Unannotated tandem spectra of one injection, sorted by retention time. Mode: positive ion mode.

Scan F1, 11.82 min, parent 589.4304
123.0417 ... 32
132.9863 ... 15
137.0564 ... 31
177.0871 ... 16
195.0989 ... 19
197.0820 ... 22
209.0809 ... 15
219.1019 ... 15
235.1367 ... 14
237.1124 ... 31
239.0884 ... 16
251.1273 ... 21
255.1235 ... 29
267.1232 ... 14
307.1185 ... 16
329.1557 ... 15
587.3120 ... 22
587.3489 ... 18
587.4137 ... 35
587.4697 ... 19
587.5422 ... 21
589.4297 ... 999

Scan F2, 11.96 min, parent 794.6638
137.0578 ... 30
195.0989 ... 28
239.0923 ... 38
251.1251 ... 28
253.1031 ... 33
265.1412 ... 22
267.1196 ... 21
269.1384 ... 21
278.2093 ... 29
304.2310 ... 22
309.1756 ... 30
323.1489 ... 23
351.1632 ... 21
377.1748 ... 21
381.1887 ... 35
400.3199 ... 579
401.3212 ... 160
402.3235 ... 27
500.4077 ... 589
501.4116 ... 231
502.4172 ... 27
794.6674 ... 999

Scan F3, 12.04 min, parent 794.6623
123.0408 ... 23
153.0487 ... 22
179.0700 ... 26
181.0833 ... 26
195.0984 ... 23
197.0805 ... 28
209.0800 ... 25
223.0933 ... 18
237.1095 ... 20
265.1029 ... 28
344.2552 ... 29
379.1745 ... 17
383.2002 ... 16
400.3190 ... 480
401.3206 ... 129
402.3242 ... 31
408.2005 ... 16
409.2215 ... 21
500.4086 ... 426
501.4134 ... 160
695.5761 ... 16
794.6609 ... 999

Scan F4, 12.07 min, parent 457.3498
123.0403 ... 54
132.9887 ... 14
137.0543 ... 20
165.0486 ... 22
179.1041 ... 12
181.0825 ... 31
183.0598 ... 18
195.0975 ... 21
197.0768 ... 22
203.0265 ... 14
207.0990 ... 14
209.0785 ... 34
221.1142 ... 17
223.0947 ... 22
235.1292 ... 24
237.1080 ... 27
239.0855 ... 15
253.1081 ... 12
255.1203 ... 20
265.1081 ... 12
455.2334 ... 15
457.3496 ... 999

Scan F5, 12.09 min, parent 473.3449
123.0405 ... 43
137.0564 ... 17
163.0734 ... 13
165.0496 ... 17
181.0826 ... 19
193.0816 ... 14
195.1018 ... 23
209.0733 ... 30
210.0813 ... 13
211.0936 ... 29
251.1248 ... 17
267.1216 ... 22
349.1993 ... 13
471.2390 ... 20
471.3139 ... 24
473.3432 ... 999

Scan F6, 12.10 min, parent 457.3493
123.0416 ... 45
137.0581 ... 47
140.0789 ... 17
167.0725 ... 13
181.0849 ... 23
183.0649 ... 13
193.0834 ... 18
195.0992 ... 22
197.0784 ... 32
209.0770 ... 32
209.1046 ... 13
237.1443 ... 16
251.1255 ... 28
255.1206 ... 26
267.1169 ... 29
267.1579 ... 14
295.1542 ... 24
329.1536 ... 18
455.1849 ... 18
455.2277 ... 22
455.3282 ... 13
457.3494 ... 999

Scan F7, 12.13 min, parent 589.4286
121.0622 ... 18
123.0406 ... 39
137.0564 ... 27
179.0665 ... 23
181.0819 ... 35
193.0871 ... 25
195.0985 ... 35
211.0902 ... 18
237.1104 ... 36
239.0871 ... 14
247.0973 ... 14
255.1216 ... 14
267.1174 ... 17
277.1426 ... 16
321.1305 ... 16
385.1766 ... 18
531.3621 ... 15
587.2824 ... 16
587.3586 ... 16
587.4521 ... 21
587.5024 ... 32
589.4272 ... 999

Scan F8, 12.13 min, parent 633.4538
123.0415 ... 54
137.0568 ... 62
177.0869 ... 20
181.0839 ... 44
195.1008 ... 25
215.0693 ... 25
221.1115 ... 20
235.1262 ... 20
237.1166 ... 21
239.0904 ... 22
251.1324 ... 23
265.1111 ... 24
295.1186 ... 31
295.1534 ... 20
323.1507 ... 21
329.1584 ... 38
335.1775 ... 25
341.1618 ... 27
353.1653 ... 21
631.4376 ... 39
631.5619 ... 36
633.4525 ... 999

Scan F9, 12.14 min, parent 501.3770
123.0416 ... 56
137.0563 ... 24
175.0324 ... 14
179.0674 ... 17
181.0830 ... 33
193.0803 ... 14
195.1007 ... 16
197.0791 ... 28
209.0761 ... 22
211.0985 ... 13
223.0943 ... 16
237.1100 ... 49
252.1328 ... 21
293.1743 ... 14
295.1504 ... 24
305.1583 ... 18
311.1819 ... 15
369.1889 ... 26
499.2705 ... 18
499.3164 ... 17
499.3856 ... 21
501.3766 ... 999

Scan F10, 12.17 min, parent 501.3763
123.0414 ... 56
137.0554 ... 19
165.0494 ... 15
179.0670 ... 14
179.1031 ... 15
181.0845 ... 21
195.0981 ... 37
209.0789 ... 36
221.1177 ... 18
223.0927 ... 14
235.1302 ... 27
237.1097 ... 28
237.1494 ... 14
238.1208 ... 20
255.1206 ... 21
295.1523 ... 14
309.1696 ... 16
367.1656 ... 15
499.2725 ... 16
499.3325 ... 15
499.3692 ... 22
501.3760 ... 999

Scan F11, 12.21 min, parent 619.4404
123.0429 ... 18
137.0577 ... 17
175.0332 ... 14
177.0887 ... 10
181.0842 ... 16
195.0977 ... 11
197.0806 ... 16
219.0995 ... 14
251.0901 ... 12
251.1267 ... 11
263.1609 ... 10
279.1239 ... 14
292.1310 ... 11
307.1534 ... 15
313.1599 ... 20
329.1638 ... 13
331.1930 ... 14
477.9895 ... 17
540.0009 ... 18
617.3339 ... 20
617.4180 ... 36
619.4391 ... 999

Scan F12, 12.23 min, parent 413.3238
123.0417 ... 100
132.9872 ... 27
179.0717 ... 24
181.0826 ... 43
197.0777 ... 29
209.0782 ... 94
237.1085 ... 21
239.0885 ... 30
295.1140 ... 24
411.1667 ... 27
411.2066 ... 25
413.3240 ... 999

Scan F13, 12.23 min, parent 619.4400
123.0390 ... 20
124.0848 ... 14
137.0567 ... 23
181.0795 ... 17
193.0800 ... 15
197.0782 ... 28
209.0791 ... 18
217.0972 ... 15
255.1204 ... 14
267.1243 ... 13
271.1172 ... 17
305.2122 ... 13
307.1505 ... 19
313.1602 ... 14
329.1483 ... 14
477.9801 ... 17
540.0001 ... 22
616.5029 ... 13
617.3138 ... 26
617.3904 ... 14
617.4227 ... 25
619.4385 ... 999

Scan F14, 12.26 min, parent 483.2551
123.0406 ... 999
137.0567 ... 263
179.0696 ... 339
181.0816 ... 600
183.0589 ... 230
193.0856 ... 241
195.1014 ... 481
209.0778 ... 610
223.0928 ... 444
235.1290 ... 214
237.1122 ... 689
251.1228 ... 306
254.1423 ... 275
267.1195 ... 243
279.1197 ... 259
279.1637 ... 234
293.1676 ... 216
309.1715 ... 339
351.1821 ... 323
353.1978 ... 261
481.2598 ... 674
483.2619 ... 339

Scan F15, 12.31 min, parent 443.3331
121.0582 ... 27
123.0422 ... 45
137.0591 ... 34
181.0811 ... 31
235.0916 ... 24
237.1128 ... 27
253.1361 ... 25
309.1672 ... 24
441.3215 ... 31
443.3331 ... 999

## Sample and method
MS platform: maXis
This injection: method: LC-MS/MS positive mode, maXis Q-ToF; material: synthetic N-acyl amide mixture from C20:1 fatty acid; run type: standard
Project: Synthetic mixtures of acyl amides
